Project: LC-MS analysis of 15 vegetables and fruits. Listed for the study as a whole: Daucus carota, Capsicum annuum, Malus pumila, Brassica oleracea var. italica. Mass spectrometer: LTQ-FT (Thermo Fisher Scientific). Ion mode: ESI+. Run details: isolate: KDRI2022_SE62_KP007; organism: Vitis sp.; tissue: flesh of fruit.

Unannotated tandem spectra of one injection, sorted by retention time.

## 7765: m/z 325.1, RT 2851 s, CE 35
m/z	intensidade
212.0	4
268.1	100
269.2	20
288.8	6
307.1	2

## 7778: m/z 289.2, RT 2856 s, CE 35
m/z	intensidade
235.1	6
253.1	100
271.0	52

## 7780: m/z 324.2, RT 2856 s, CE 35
m/z	intensidade
212.2	3
268.2	100

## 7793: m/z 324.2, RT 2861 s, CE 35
m/z	intensidade
212.1	4
268.2	100

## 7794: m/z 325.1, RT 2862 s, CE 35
m/z	intensidade
212.0	4
268.2	100
269.1	19
271.0	2
288.8	7
307.2	2

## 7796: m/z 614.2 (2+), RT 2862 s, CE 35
m/z	intensidade
207.0	23
221.1	12
227.3	20
269.6	9
283.2	19
307.3	13
353.3	11
371.9	22
415.4	20
426.5	27
433.9	18
452.2	30
469.8	15
504.1	10
506.1	38
516.0	27
524.1	88
535.6	32
539.4	10
555.3	15
556.3	49
567.6	12
568.4	23
570.1	13
578.2	49
582.6	19
595.9	94
596.9	100
597.5	16
717.3	51

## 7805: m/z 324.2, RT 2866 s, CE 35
m/z	intensidade
212.1	3
268.2	100

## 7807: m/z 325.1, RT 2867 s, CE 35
m/z	intensidade
212.1	4
268.1	100
269.2	20
288.8	8
307.2	2

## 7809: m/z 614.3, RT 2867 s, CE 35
m/z	intensidade
241.3	4
264.2	2
305.6	15
306.3	7
338.9	14
345.1	13
411.6	3
434.1	3
449.4	16
452.5	20
472.6	9
491.2	31
515.1	24
529.4	3
540.7	13
544.8	19
550.7	20
561.2	8
567.8	4
569.9	4
571.7	6
572.8	26
579.5	3
584.2	13
585.7	4
595.0	100
596.2	38
597.1	8

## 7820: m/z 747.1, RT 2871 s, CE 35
m/z	intensidade
344.2	19
392.2	100
487.5	31
559.8	67
576.3	56
610.7	83
615.2	14
618.6	49
652.9	74
711.3	27
712.9	24
728.9	52
729.9	18
743.4	92

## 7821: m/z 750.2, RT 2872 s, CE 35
m/z	intensidade
243.2	11
371.4	17
451.1	24
490.2	34
507.1	35
535.2	20
551.3	33
566.1	28
570.3	24
587.4	10
588.0	42
606.3	16
659.8	56
660.7	88
675.2	42
717.2	52
731.0	63
732.2	100

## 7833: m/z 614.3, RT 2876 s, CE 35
m/z	intensidade
262.1	15
306.3	13
342.3	11
444.4	22
452.0	27
458.9	24
521.4	8
524.3	32
532.6	50
538.2	5
567.8	7
570.3	5
571.0	10
577.9	5
582.8	44
584.0	10
596.0	100
597.6	24

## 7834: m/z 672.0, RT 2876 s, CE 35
m/z	intensidade
256.9	39
265.2	17
279.5	28
301.3	20
344.4	14
349.5	22
395.1	25
401.1	5
409.1	26
452.4	24
479.2	28
481.5	10
488.2	14
499.3	35
510.1	34
511.1	17
514.1	49
539.3	28
573.5	91
591.1	43
606.3	20
614.0	26
624.0	7
627.9	37
628.8	10
641.4	7
644.7	48
653.4	100
654.2	5
658.9	45

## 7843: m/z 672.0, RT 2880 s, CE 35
m/z	intensidade
281.4	11
380.9	16
397.4	9
487.0	51
510.2	29
521.0	9
526.1	100
537.0	9
540.4	14
551.3	10
555.6	28
567.2	35
573.6	34
591.3	5
595.6	7
609.2	23
617.2	16
623.4	16
645.8	47
653.4	22
654.4	48
658.5	27
672.1	24

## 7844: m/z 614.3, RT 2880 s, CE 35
m/z	intensidade
218.7	27
307.5	24
309.4	41
324.9	10
411.3	31
441.2	23
472.4	55
483.3	13
496.7	30
512.6	27
514.6	42
524.2	21
534.3	35
548.0	52
556.1	13
568.5	32
576.1	11
578.7	40
582.4	8
594.2	27
596.7	53
597.4	84
602.4	100
605.2	17

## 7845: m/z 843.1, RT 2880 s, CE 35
m/z	intensidade
267.3	85
634.2	15
636.7	18
662.5	14
680.1	20
702.3	27
733.5	42
735.5	55
752.1	28
768.3	48
785.4	49
810.1	93
824.6	69
825.3	77
839.1	100

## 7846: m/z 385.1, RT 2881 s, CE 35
m/z	intensidade
258.9	11
265.0	3
276.9	33
294.9	78
300.8	3
307.1	12
319.0	3
321.3	2
325.1	51
327.3	3
337.2	2
339.0	3
349.0	34
367.1	100
376.3	7
378.7	4

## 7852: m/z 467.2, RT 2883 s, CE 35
m/z	intensidade
305.2	100

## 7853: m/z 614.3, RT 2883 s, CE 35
m/z	intensidade
192.8	16
223.1	7
287.6	9
307.5	11
316.1	14
343.4	100
369.6	18
422.0	33
437.6	23
451.3	60
461.0	41
490.0	57
495.2	46
501.0	24
516.2	27
519.5	8
554.6	16
558.1	9
566.3	22
579.3	10
582.0	14
583.2	97
590.9	49
594.3	32
596.1	62
596.9	21
599.2	19
605.2	12

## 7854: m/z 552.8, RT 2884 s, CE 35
m/z	intensidade
221.1	14
254.1	28
255.4	22
284.2	13
323.8	10
326.0	12
335.1	24
370.1	21
384.2	21
389.5	18
390.1	70
391.0	18
417.1	10
424.4	12
437.2	45
441.4	12
453.4	12
456.8	12
458.8	11
462.0	11
470.5	13
475.2	24
492.5	12
499.2	30
503.4	37
505.0	27
506.4	62
507.2	36
515.6	56
524.5	30
534.5	44
535.3	100
536.2	32
538.0	18
544.9	12
553.1	21

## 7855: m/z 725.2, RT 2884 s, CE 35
m/z	intensidade
241.2	6
245.1	7
247.1	38
261.3	7
271.2	14
273.1	36
275.1	7
283.2	13
285.1	8
286.9	14
289.1	45
299.0	14
301.1	39
353.5	7
392.8	21
408.4	11
409.1	100
416.3	7
427.1	98
435.2	5
437.0	35
439.4	9
464.0	5
555.1	10
556.9	20
561.1	6
563.1	4
573.1	57
598.4	12
614.0	9
634.4	10
679.5	4
684.1	5
694.8	8
706.8	26
708.8	13

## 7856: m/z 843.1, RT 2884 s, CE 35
m/z	intensidade
380.6	8
430.6	6
447.4	24
661.2	21
680.6	57
684.1	20
711.4	9
801.1	12
806.7	8
812.1	8
824.4	100
826.1	40

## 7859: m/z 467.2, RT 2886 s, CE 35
m/z	intensidade
305.1	100

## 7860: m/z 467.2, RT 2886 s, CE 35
m/z	intensidade
305.2	4
306.4	10
307.1	100
451.3	3

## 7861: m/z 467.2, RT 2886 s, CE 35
m/z	intensidade
305.1	42
306.2	100

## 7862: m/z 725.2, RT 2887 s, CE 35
m/z	intensidade
242.9	5
247.1	79
269.2	6
270.9	21
273.0	18
283.1	7
287.2	40
289.0	29
301.1	38
391.3	5
393.1	8
405.1	6
409.1	100
427.0	42
430.4	4
436.9	19
439.1	5
449.3	4
527.3	5
543.3	7
555.1	6
557.2	30
561.0	20
562.9	5
573.0	62
574.7	5
598.4	4
599.5	5
634.6	11
637.0	5
643.4	15
645.4	5
690.1	5
704.6	9
707.1	29
712.2	5

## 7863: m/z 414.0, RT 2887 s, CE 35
m/z	intensidade
177.1	3
181.2	6
188.9	11
207.3	4
209.0	6
257.3	4
270.2	3
282.3	6
294.1	24
301.2	62
302.2	8
318.2	4
319.3	3
324.0	100
325.3	4
335.1	3
340.0	5
349.3	4
351.2	8
352.7	3
355.1	5
356.9	3
366.3	7
367.2	5
368.2	5
369.1	5
373.2	5
374.2	4
378.0	5
384.2	4
385.6	4
395.3	82
396.2	43
397.4	11
398.6	6
407.8	6

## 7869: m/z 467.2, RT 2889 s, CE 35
m/z	intensidade
305.1	100

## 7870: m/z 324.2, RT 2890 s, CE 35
m/z	intensidade
212.1	3
268.2	100

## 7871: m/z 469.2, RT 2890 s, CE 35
m/z	intensidade
305.3	3
306.2	5
307.2	100

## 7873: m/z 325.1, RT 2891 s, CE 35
m/z	intensidade
212.0	3
268.1	100
269.2	19
271.0	2
288.9	6
307.2	3

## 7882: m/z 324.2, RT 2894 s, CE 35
m/z	intensidade
212.1	3
268.2	100

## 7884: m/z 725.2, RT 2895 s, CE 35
m/z	intensidade
229.1	15
247.1	53
271.1	15
273.0	39
275.3	5
283.2	13
285.4	13
287.1	26
289.1	67
299.2	15
301.0	45
321.2	5
393.3	11
409.2	100
411.2	6
417.1	7
421.0	18
427.1	97
435.3	6
436.9	13
439.1	17
545.1	8
555.1	6
557.2	45
561.3	32
573.1	57
581.4	5
599.1	5
613.7	5
619.5	8
652.4	17
667.4	5
680.6	7
688.6	11
705.5	11
707.0	36

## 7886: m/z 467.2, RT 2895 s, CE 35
m/z	intensidade
305.2	5
307.1	100
363.1	3
451.1	4

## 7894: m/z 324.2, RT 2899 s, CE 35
m/z	intensidade
212.1	3
268.2	100

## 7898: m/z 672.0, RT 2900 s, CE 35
m/z	intensidade
347.4	27
377.1	12
388.1	32
395.5	11
459.1	11
475.9	11
491.3	19
509.3	57
539.7	11
567.6	17
610.7	8
625.3	14
641.2	17
648.4	11
654.3	100

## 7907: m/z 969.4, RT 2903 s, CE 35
m/z	intensidade
337.1	4
477.2	3
487.4	3
613.3	8
629.2	3
643.4	9
644.5	3
645.3	13
684.6	4
731.1	5
753.4	2
757.5	12
775.3	64
789.3	18
796.7	4
807.1	70
807.8	17
814.3	4
817.5	4
846.3	4
848.4	4
901.3	4
919.4	39
933.2	4
937.3	100
951.3	24

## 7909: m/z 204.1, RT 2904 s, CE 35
m/z	intensidade
67.9	2
83.9	5
96.0	20
96.9	5
113.9	78
126.0	51
126.9	5
137.9	31
143.9	43
144.9	5
149.9	10
156.0	25
162.1	4
163.1	2
167.9	100
186.0	48

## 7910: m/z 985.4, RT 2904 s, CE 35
m/z	intensidade
435.4	37
670.4	100
674.2	35
677.3	49
800.5	8
805.4	63
822.1	12
823.1	51
912.9	37
922.5	63
935.2	42
949.1	24
967.6	78
968.9	67

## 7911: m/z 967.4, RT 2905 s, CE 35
m/z	intensidade
441.4	5
522.3	16
525.6	13
555.1	6
593.2	10
609.4	6
611.8	13
643.3	90
684.4	52
685.7	11
773.5	20
787.4	28
805.4	50
828.4	21
869.5	31
917.3	20
923.0	48
935.5	100
949.5	6
952.7	26
954.7	52
